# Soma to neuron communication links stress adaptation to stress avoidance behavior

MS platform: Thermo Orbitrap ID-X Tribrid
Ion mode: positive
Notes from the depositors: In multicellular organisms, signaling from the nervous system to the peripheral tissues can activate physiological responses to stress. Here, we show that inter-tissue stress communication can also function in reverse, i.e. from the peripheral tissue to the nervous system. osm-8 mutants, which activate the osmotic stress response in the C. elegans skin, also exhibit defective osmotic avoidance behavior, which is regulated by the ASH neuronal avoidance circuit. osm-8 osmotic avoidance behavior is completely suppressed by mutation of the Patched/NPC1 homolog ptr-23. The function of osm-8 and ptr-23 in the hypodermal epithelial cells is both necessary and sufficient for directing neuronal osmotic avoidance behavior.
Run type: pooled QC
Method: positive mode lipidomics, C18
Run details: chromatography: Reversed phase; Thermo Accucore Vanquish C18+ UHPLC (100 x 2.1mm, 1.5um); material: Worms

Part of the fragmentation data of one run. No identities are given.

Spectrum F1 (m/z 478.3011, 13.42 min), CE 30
masses <- c(59.060, 88.112, 99.044, 435.940)
heights <- c(19, 100, 16, 12)

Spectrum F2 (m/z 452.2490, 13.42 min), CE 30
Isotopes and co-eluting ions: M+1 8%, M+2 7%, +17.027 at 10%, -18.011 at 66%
masses <- c(54.895, 88.112, 133.086, 210.207, 323.023, 447.735)
heights <- c(86, 100, 88, 75, 74, 77)

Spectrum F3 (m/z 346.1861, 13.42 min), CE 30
masses <- c(52.353, 53.831, 54.509, 88.112, 113.704, 173.443, 182.757, 282.207)
heights <- c(81, 80, 93, 100, 79, 82, 82, 79)

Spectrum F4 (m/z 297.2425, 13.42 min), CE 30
masses <- c(99.045, 102.924, 221.204)
heights <- c(100, 90, 97)

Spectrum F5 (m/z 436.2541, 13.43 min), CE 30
masses <- c(71.085, 88.113, 90.078, 149.023, 167.034, 393.868)
heights <- c(19, 15, 15, 100, 24, 15)

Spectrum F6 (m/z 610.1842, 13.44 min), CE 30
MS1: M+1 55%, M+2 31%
masses <- c(73.047, 149.045, 221.084, 239.094, 281.050, 285.010, 299.061, 355.070, 400.983, 415.038)
heights <- c(24, 14, 24, 25, 10, 27, 26, 100, 13, 8)

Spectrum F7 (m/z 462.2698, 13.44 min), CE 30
masses <- c(88.112, 102.128, 123.081, 259.974, 435.691)
heights <- c(100, 38, 55, 35, 37)

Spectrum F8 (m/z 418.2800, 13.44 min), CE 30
masses <- c(70.090, 88.112, 161.078, 211.933, 224.051)
heights <- c(41, 100, 41, 38, 38)

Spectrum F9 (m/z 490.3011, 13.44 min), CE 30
masses <- c(53.033, 57.974, 88.112, 90.015, 140.845, 437.529)
heights <- c(32, 29, 100, 33, 40, 36)

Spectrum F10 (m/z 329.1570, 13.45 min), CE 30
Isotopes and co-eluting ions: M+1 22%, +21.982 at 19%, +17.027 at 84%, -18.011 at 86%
masses <- c(52.247, 54.319, 55.870, 60.744, 170.742, 199.732)
heights <- c(78, 79, 100, 88, 96, 80)

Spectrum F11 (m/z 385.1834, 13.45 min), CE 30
masses <- c(97.065, 109.065, 140.075)
heights <- c(81, 100, 60)

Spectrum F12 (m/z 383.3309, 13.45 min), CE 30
masses <- c(66.834, 68.404, 93.735, 97.345, 247.241, 361.769, 383.328)
heights <- c(18, 24, 18, 22, 23, 21, 100)

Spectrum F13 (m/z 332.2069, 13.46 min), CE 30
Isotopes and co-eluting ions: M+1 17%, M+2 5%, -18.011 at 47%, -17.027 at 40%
masses <- c(88.112, 101.059, 139.111, 169.086)
heights <- c(100, 64, 72, 64)

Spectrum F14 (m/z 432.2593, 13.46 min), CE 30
masses <- c(59.060, 88.112, 369.877)
heights <- c(29, 100, 22)

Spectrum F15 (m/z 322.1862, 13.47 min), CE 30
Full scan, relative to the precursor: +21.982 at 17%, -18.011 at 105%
masses <- c(70.077, 76.814, 104.346, 165.564, 194.077, 197.864)
heights <- c(100, 82, 83, 98, 91, 93)

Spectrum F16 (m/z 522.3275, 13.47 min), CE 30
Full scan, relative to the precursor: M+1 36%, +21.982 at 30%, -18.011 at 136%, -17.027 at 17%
masses <- c(62.593, 88.112, 97.065, 110.490, 467.468)
heights <- c(56, 100, 75, 59, 57)

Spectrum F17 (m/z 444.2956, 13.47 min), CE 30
masses <- c(59.060, 88.112, 109.916, 263.110, 372.119)
heights <- c(48, 100, 40, 42, 42)

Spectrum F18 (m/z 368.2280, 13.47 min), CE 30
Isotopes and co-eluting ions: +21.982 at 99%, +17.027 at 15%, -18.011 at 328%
masses <- c(151.832, 233.919)
heights <- c(100, 97)

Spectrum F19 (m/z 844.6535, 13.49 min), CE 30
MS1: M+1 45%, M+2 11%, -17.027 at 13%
masses <- c(160.798, 184.073, 281.115, 459.908, 617.542, 650.011, 786.589)
heights <- c(5, 100, 5, 5, 5, 5, 6)

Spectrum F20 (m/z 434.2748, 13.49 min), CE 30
masses <- c(88.112, 97.065, 103.901, 346.879, 432.498)
heights <- c(100, 34, 30, 34, 32)

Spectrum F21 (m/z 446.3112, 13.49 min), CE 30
masses <- c(88.112, 102.128, 113.060, 166.197)
heights <- c(100, 30, 38, 28)

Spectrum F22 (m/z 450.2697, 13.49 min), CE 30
masses <- c(59.061, 60.080, 88.112, 202.973, 274.030, 337.128)
heights <- c(28, 42, 100, 34, 27, 32)

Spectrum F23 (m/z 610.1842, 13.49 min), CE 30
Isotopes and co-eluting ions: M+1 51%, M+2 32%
masses <- c(73.047, 149.045, 239.093, 281.052, 285.009, 301.055, 355.072, 356.070, 357.066, 358.069)
heights <- c(44, 37, 28, 25, 25, 25, 48, 73, 100, 78)

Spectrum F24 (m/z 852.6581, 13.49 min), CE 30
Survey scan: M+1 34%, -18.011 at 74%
masses <- c(106.153, 125.830, 184.073, 185.027)
heights <- c(11, 12, 100, 11)

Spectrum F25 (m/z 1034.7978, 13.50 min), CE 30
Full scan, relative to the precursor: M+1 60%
masses <- c(123.117, 166.158, 184.170, 202.108, 368.352, 385.269, 651.533, 733.610, 934.727, 1034.796)
heights <- c(10, 8, 41, 10, 80, 11, 16, 15, 8, 100)

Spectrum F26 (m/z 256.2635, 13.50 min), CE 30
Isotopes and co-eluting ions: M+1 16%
masses <- c(66.942, 155.811, 182.106, 256.263)
heights <- c(18, 17, 16, 100)

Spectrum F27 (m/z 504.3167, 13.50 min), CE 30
masses <- c(59.060, 88.112, 102.128, 128.938, 172.953, 325.758, 350.836, 468.053)
heights <- c(59, 100, 67, 41, 43, 45, 51, 45)

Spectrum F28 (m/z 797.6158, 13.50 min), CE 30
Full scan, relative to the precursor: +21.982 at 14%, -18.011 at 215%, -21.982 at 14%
masses <- c(86.096, 184.073, 185.076, 186.078)
heights <- c(3, 100, 4, 2)

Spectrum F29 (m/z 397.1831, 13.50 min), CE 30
masses <- c(61.731, 101.711, 103.800, 112.087, 344.160)
heights <- c(88, 100, 91, 96, 86)

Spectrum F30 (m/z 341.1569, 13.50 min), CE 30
masses <- c(66.791, 121.733, 275.129, 276.919, 341.152)
heights <- c(96, 100, 99, 99, 91)

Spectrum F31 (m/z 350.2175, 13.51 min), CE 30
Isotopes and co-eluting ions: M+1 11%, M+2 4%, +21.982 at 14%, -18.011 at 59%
masses <- c(52.200, 53.594, 54.933, 66.642, 68.324, 69.664, 78.089, 317.192)
heights <- c(77, 89, 86, 86, 80, 100, 89, 88)

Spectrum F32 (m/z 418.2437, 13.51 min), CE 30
masses <- c(88.112, 91.474, 102.128, 202.111)
heights <- c(100, 33, 39, 29)

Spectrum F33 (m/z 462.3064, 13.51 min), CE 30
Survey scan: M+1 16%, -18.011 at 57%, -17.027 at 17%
masses <- c(59.060, 88.112, 100.034, 102.128, 115.076, 366.070, 404.170, 410.073)
heights <- c(43, 100, 39, 61, 38, 41, 35, 46)

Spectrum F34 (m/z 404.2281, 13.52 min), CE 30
masses <- c(59.060, 62.001, 66.943, 88.112, 97.065, 102.128)
heights <- c(43, 34, 36, 100, 42, 37)

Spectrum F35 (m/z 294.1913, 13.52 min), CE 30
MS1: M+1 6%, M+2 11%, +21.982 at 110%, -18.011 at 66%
masses <- c(55.659, 144.051, 148.388, 156.603, 193.016, 218.594, 248.672)
heights <- c(97, 87, 84, 100, 93, 94, 85)

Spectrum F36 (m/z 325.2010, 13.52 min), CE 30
masses <- c(57.062, 123.080, 169.086, 243.414)
heights <- c(66, 96, 100, 75)

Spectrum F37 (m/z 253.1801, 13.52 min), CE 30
masses <- c(64.753, 69.516, 118.273, 137.452, 154.398, 210.515)
heights <- c(87, 84, 91, 90, 100, 93)

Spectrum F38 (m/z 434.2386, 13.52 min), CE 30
masses <- c(56.910, 63.011, 88.112, 123.080, 201.931)
heights <- c(37, 41, 100, 44, 33)

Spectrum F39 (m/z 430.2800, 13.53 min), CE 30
masses <- c(71.038, 87.117, 88.112, 93.929, 102.128, 242.009, 272.945)
heights <- c(31, 33, 100, 31, 32, 38, 38)

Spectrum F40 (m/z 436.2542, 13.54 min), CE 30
masses <- c(71.085, 149.023, 153.927, 167.034, 244.899)
heights <- c(16, 100, 11, 34, 12)

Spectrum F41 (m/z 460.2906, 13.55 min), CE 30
masses <- c(88.112, 97.065, 119.086, 159.066, 383.316)
heights <- c(73, 33, 59, 100, 85)

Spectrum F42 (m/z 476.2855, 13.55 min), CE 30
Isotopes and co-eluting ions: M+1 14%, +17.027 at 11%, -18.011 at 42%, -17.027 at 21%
masses <- c(61.964, 88.111, 88.397, 110.979, 120.320, 296.462)
heights <- c(57, 100, 60, 64, 61, 64)

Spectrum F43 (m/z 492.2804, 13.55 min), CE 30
masses <- c(88.038, 88.112, 102.128, 208.100, 313.203)
heights <- c(33, 59, 100, 31, 31)

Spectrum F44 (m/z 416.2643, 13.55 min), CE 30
masses <- c(59.060, 88.112, 324.225, 369.936, 393.191)
heights <- c(44, 100, 40, 35, 33)

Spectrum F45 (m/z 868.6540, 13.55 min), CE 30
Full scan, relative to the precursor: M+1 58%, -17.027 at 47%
masses <- c(94.053, 99.942, 184.073, 598.857, 711.578)
heights <- c(8, 10, 100, 10, 11)

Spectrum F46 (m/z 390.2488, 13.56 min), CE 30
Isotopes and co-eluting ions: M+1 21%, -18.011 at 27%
masses <- c(71.085, 88.112, 149.023)
heights <- c(15, 14, 100)

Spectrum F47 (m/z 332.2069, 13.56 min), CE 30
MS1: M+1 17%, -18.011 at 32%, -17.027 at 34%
masses <- c(54.601, 57.718, 71.339, 72.543, 75.571, 87.263, 110.783, 149.213, 192.388, 269.699)
heights <- c(81, 81, 87, 100, 92, 80, 81, 93, 90, 86)

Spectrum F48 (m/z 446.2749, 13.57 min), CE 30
masses <- c(58.172, 88.112, 90.509)
heights <- c(33, 100, 34)

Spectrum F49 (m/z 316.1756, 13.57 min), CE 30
masses <- c(53.208, 69.699, 117.313, 139.035, 179.554, 250.398)
heights <- c(81, 80, 82, 90, 86, 100)

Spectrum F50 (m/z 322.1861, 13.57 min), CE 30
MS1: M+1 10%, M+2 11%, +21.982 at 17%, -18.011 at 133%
masses <- c(118.925, 126.079, 146.820, 163.796, 190.106, 223.006)
heights <- c(83, 96, 93, 87, 100, 98)

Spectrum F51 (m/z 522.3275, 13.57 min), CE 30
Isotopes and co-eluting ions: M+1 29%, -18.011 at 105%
masses <- c(88.112, 97.065, 232.006, 391.157)
heights <- c(87, 100, 61, 52)

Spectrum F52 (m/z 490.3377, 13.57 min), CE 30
masses <- c(88.112, 197.972, 352.263, 479.127)
heights <- c(100, 46, 35, 36)

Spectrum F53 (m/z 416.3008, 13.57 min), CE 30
masses <- c(59.060, 65.967, 88.112, 100.044, 185.087)
heights <- c(84, 54, 100, 63, 55)

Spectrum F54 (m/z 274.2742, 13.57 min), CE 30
masses <- c(111.137, 167.032, 193.122, 239.127, 274.274)
heights <- c(19, 19, 23, 32, 100)

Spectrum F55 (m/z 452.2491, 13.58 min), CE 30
masses <- c(89.060, 133.087, 228.899, 248.156, 273.005, 324.709, 414.061)
heights <- c(100, 100, 80, 86, 79, 82, 77)

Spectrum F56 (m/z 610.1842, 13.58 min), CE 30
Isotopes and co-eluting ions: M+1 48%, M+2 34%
masses <- c(73.047, 149.045, 221.084, 239.095, 267.000, 281.052, 285.010, 299.063, 355.070, 356.071)
heights <- c(21, 16, 21, 20, 12, 14, 30, 19, 100, 9)

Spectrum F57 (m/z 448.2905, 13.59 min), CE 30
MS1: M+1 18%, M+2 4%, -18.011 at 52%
masses <- c(59.035, 59.060, 77.956, 88.112, 97.065, 115.074, 360.049)
heights <- c(32, 37, 37, 100, 29, 33, 30)

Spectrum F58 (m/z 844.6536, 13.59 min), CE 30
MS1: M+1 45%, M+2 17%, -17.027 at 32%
masses <- c(156.514, 184.073, 786.599)
heights <- c(3, 100, 9)

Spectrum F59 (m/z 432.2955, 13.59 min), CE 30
masses <- c(59.060, 88.112, 159.065, 214.056)
heights <- c(25, 100, 20, 17)

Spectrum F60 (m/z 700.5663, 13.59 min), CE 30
masses <- c(88.112, 94.095, 102.007, 309.243)
heights <- c(100, 12, 11, 46)

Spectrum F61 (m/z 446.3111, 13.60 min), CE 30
masses <- c(54.080, 88.112, 126.070, 175.195)
heights <- c(48, 100, 46, 42)

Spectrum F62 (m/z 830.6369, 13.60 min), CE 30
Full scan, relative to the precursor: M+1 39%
masses <- c(109.100, 170.058, 184.074, 255.986, 265.254, 603.533, 604.535)
heights <- c(6, 24, 17, 6, 8, 100, 7)

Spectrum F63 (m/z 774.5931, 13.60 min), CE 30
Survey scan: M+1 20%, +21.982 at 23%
masses <- c(95.086, 97.101, 102.055, 170.057, 184.073, 265.253, 266.257, 603.536, 604.537, 605.541)
heights <- c(7, 4, 4, 15, 100, 4, 5, 5, 17, 40)

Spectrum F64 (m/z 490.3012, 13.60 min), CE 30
masses <- c(52.813, 72.331, 81.173, 88.112, 344.994)
heights <- c(52, 48, 51, 100, 65)

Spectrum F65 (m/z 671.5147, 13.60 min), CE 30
masses <- c(133.170, 140.024, 333.275, 558.210)
heights <- c(88, 87, 96, 100)

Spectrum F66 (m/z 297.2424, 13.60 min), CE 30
masses <- c(55.610, 243.987, 281.225)
heights <- c(84, 100, 99)

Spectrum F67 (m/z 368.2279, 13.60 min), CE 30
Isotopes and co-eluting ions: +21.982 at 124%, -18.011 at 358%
masses <- c(66.628, 121.231, 121.779, 128.184, 129.365, 144.484, 160.318, 178.163, 234.017, 249.501)
heights <- c(100, 83, 90, 80, 83, 84, 98, 77, 79, 99)

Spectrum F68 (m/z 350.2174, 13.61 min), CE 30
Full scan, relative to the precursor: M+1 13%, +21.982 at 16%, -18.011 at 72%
masses <- c(61.516, 74.447, 79.710, 102.715, 108.790, 140.225, 186.086, 195.402, 254.121, 294.684)
heights <- c(70, 69, 85, 81, 78, 77, 77, 100, 77, 84)

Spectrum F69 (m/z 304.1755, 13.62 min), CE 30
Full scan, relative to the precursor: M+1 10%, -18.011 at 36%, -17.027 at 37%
masses <- c(54.524, 57.428, 62.679, 63.212, 144.694)
heights <- c(80, 82, 82, 100, 85)

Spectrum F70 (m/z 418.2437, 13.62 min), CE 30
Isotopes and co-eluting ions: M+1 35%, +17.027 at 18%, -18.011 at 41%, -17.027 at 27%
masses <- c(74.096, 79.439, 88.112, 99.044)
heights <- c(84, 73, 77, 100)

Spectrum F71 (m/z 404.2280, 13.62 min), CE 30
masses <- c(55.896, 57.983, 58.001, 88.112)
heights <- c(36, 31, 37, 100)

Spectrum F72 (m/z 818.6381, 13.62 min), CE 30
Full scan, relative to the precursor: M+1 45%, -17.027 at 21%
masses <- c(184.073, 790.780)
heights <- c(100, 6)

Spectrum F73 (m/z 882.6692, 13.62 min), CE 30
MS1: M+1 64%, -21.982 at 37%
masses <- c(171.903, 184.073, 198.453, 263.779)
heights <- c(5, 100, 5, 4)

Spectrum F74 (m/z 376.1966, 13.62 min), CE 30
masses <- c(52.730, 88.112, 99.044, 134.599)
heights <- c(66, 100, 78, 70)

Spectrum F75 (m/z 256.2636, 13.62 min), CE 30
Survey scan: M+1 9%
masses <- c(74.061, 93.464, 136.311, 163.753, 179.756, 194.010, 256.264)
heights <- c(18, 18, 16, 17, 18, 22, 100)

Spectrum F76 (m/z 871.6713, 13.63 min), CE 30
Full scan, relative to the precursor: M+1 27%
masses <- c(146.982, 184.073, 185.077, 185.097, 492.045, 687.536, 688.532, 812.522, 813.617, 819.252)
heights <- c(13, 100, 7, 5, 5, 8, 32, 6, 9, 6)

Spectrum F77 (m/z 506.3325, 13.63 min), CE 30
masses <- c(59.066, 85.957, 88.112, 108.061, 108.952, 295.223)
heights <- c(60, 55, 100, 57, 48, 54)

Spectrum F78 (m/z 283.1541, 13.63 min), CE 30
masses <- c(57.049, 79.299, 161.829, 166.304)
heights <- c(91, 99, 99, 100)

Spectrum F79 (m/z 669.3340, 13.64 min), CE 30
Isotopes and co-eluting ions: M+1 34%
masses <- c(204.364, 571.813)
heights <- c(88, 100)

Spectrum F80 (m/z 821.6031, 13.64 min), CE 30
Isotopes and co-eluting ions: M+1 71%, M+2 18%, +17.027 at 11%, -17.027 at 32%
masses <- c(86.097, 102.055, 146.982, 184.073, 299.152, 526.888, 605.549, 606.558, 638.513)
heights <- c(15, 14, 26, 100, 14, 13, 82, 14, 16)

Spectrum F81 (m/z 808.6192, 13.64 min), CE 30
masses <- c(86.096, 95.086, 146.982, 184.073, 603.535, 604.542, 625.517, 626.521, 749.509, 750.518)
heights <- c(22, 3, 85, 100, 27, 3, 52, 6, 30, 4)

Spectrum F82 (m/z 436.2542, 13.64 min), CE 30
masses <- c(71.085, 91.935, 149.023, 153.823, 167.034, 184.865, 223.244, 271.252)
heights <- c(25, 13, 100, 12, 30, 14, 12, 13)

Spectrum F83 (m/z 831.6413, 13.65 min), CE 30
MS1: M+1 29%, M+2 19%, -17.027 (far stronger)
masses <- c(146.982, 170.057, 184.073, 188.106, 577.525, 603.534, 604.538, 649.521, 711.077, 811.990)
heights <- c(33, 26, 27, 15, 18, 44, 100, 25, 15, 16)

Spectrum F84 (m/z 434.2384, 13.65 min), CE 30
masses <- c(74.096, 88.112, 99.044, 128.050, 200.879)
heights <- c(59, 100, 54, 57, 61)

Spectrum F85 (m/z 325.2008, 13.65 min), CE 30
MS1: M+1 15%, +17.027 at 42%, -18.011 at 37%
masses <- c(60.047, 62.008, 66.952, 123.081)
heights <- c(92, 93, 88, 100)

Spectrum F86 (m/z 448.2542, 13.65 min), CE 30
masses <- c(51.526, 71.572, 88.112, 90.746, 152.900, 185.453, 228.324)
heights <- c(25, 24, 100, 22, 25, 23, 25)

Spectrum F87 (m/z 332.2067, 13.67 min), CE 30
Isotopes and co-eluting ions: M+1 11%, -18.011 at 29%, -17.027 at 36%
masses <- c(84.884, 88.113, 154.758, 167.658, 196.591, 204.533, 237.881)
heights <- c(83, 100, 82, 86, 80, 84, 82)

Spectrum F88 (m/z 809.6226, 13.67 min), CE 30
masses <- c(86.096, 146.982, 147.985, 184.073, 185.077, 603.535, 604.537, 625.514, 626.519, 750.512)
heights <- c(15, 60, 4, 100, 9, 4, 16, 9, 32, 19)

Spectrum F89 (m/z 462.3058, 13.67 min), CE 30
masses <- c(59.060, 63.027, 88.112, 126.837)
heights <- c(80, 76, 100, 67)

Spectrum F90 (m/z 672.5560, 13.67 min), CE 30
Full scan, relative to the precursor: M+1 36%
masses <- c(89.059, 130.159, 133.086, 233.153, 416.755, 637.947)
heights <- c(53, 44, 100, 46, 50, 52)

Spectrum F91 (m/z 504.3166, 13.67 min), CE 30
masses <- c(88.112, 111.945, 125.041, 141.058)
heights <- c(100, 48, 42, 40)

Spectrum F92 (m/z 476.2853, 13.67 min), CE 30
masses <- c(59.061, 63.021, 137.140, 236.208)
heights <- c(100, 68, 53, 57)

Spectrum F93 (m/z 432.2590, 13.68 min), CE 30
masses <- c(59.060, 88.112, 223.094, 326.855)
heights <- c(39, 100, 48, 38)

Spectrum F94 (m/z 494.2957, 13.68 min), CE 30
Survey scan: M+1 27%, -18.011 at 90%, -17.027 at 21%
masses <- c(89.830, 101.332, 186.800, 228.295, 263.371)
heights <- c(79, 87, 82, 90, 100)

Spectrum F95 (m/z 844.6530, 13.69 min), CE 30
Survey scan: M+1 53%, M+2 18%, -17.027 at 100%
masses <- c(184.073, 376.254, 786.600)
heights <- c(100, 2, 6)

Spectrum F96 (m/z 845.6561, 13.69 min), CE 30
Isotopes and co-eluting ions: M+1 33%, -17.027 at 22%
masses <- c(95.085, 123.130, 146.982, 184.073, 185.077, 225.776, 641.552, 663.532, 663.668, 787.521)
heights <- c(6, 4, 89, 93, 13, 4, 26, 100, 6, 35)

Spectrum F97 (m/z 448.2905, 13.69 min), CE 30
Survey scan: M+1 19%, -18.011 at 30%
masses <- c(60.430, 62.860, 86.278, 88.112, 102.128, 105.733, 178.810, 182.610, 203.547, 407.614)
heights <- c(31, 27, 24, 100, 30, 26, 25, 25, 28, 25)

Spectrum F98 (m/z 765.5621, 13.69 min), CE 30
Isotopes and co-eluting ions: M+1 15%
masses <- c(135.117, 163.073, 169.054, 182.113, 407.313, 424.755, 636.786)
heights <- c(100, 69, 67, 73, 96, 72, 79)

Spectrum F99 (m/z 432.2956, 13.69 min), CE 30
masses <- c(88.112, 159.140, 217.940, 425.067)
heights <- c(100, 29, 30, 32)

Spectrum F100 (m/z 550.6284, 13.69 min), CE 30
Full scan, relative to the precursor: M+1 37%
masses <- c(59.060, 64.936, 250.252, 251.256, 349.194, 550.631)
heights <- c(40, 38, 93, 85, 47, 100)
